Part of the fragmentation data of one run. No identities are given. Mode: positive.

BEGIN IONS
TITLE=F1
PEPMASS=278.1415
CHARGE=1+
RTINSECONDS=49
87.0446 100
88.0480 9
89.0485 8
90.9771 26
132.0832 3
158.0980 9
169.9333 2
174.1122 2
183.9119 5
193.9568 3
194.9413 4
201.9229 2
213.9225 27
218.1188 15
226.8947 4
231.9336 7
236.9391 4
278.1394 18
END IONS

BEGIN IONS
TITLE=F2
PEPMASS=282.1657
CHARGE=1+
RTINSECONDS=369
86.0606 70
90.9771 5
197.1107 40
222.1488 100
264.1595 3
282.1635 10
END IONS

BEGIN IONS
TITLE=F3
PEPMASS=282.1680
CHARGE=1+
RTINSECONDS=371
86.0606 26
90.9773 3
197.1108 13
222.1489 100
264.1591 3
END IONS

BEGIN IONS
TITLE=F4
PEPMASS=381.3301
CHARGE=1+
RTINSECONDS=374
90.9770 1
113.0169 1
129.0480 13
131.0275 2
145.0429 14
245.0233 1
306.6653 2
306.6929 1
333.7275 1
340.1540 1
347.2874 3
363.3191 6
365.2964 3
381.3295 100
END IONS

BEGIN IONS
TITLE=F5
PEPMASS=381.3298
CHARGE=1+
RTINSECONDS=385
113.0167 1
129.0479 12
131.0271 2
145.0428 15
147.0220 1
340.3575 1
347.2874 2
363.3188 7
365.2977 3
381.3294 100
END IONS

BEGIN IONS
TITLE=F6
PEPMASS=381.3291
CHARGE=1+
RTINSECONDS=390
95.0163 1
113.0171 1
129.0479 11
131.0274 2
145.0427 14
147.0220 1
340.3573 2
345.2729 1
347.2874 2
363.3183 6
365.2986 4
381.3293 100
END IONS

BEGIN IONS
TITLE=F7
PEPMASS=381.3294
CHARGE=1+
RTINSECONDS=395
113.0166 1
129.0479 12
131.0274 2
145.0427 14
147.0223 1
340.3570 10
347.2873 3
363.3184 6
365.2985 4
381.3293 100
END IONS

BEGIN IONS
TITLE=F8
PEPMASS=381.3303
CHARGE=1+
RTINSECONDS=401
88.0764 3
102.0919 3
129.0480 12
145.0428 14
340.3572 79
347.2892 2
363.3198 6
365.3004 4
381.3295 100
END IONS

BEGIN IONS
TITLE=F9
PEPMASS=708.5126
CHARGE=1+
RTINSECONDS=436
95.0861 2
220.0076 2
232.9388 2
236.9530 3
327.0767 11
349.0889 2
383.1403 24
410.6923 2
439.2026 56
495.2656 100
551.3288 58
567.4930 5
607.3914 61
663.4536 52
END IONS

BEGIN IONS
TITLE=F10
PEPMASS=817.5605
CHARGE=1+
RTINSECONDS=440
171.0052 2
189.0153 4
329.1722 13
371.2191 59
469.3289 100
END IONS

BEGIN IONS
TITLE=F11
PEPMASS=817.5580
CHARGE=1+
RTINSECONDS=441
171.0057 3
189.0156 5
329.1722 13
371.2192 55
469.3289 100
END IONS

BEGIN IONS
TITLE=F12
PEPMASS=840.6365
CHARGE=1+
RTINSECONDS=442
85.1015 12
149.0234 100
167.0341 24
205.0861 5
278.8679 2
307.1892 5
349.2375 4
351.1068 2
392.7058 2
447.3447 3
END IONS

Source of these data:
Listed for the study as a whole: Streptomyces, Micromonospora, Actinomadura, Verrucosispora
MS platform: Q Exactive
Material: bacterial culture crude extract
Time: 7 days
Method: Q Exactive, C18, positive mode
Strain: PTE-037
Extract: ethyl acetate
Medium: medium A1
Title: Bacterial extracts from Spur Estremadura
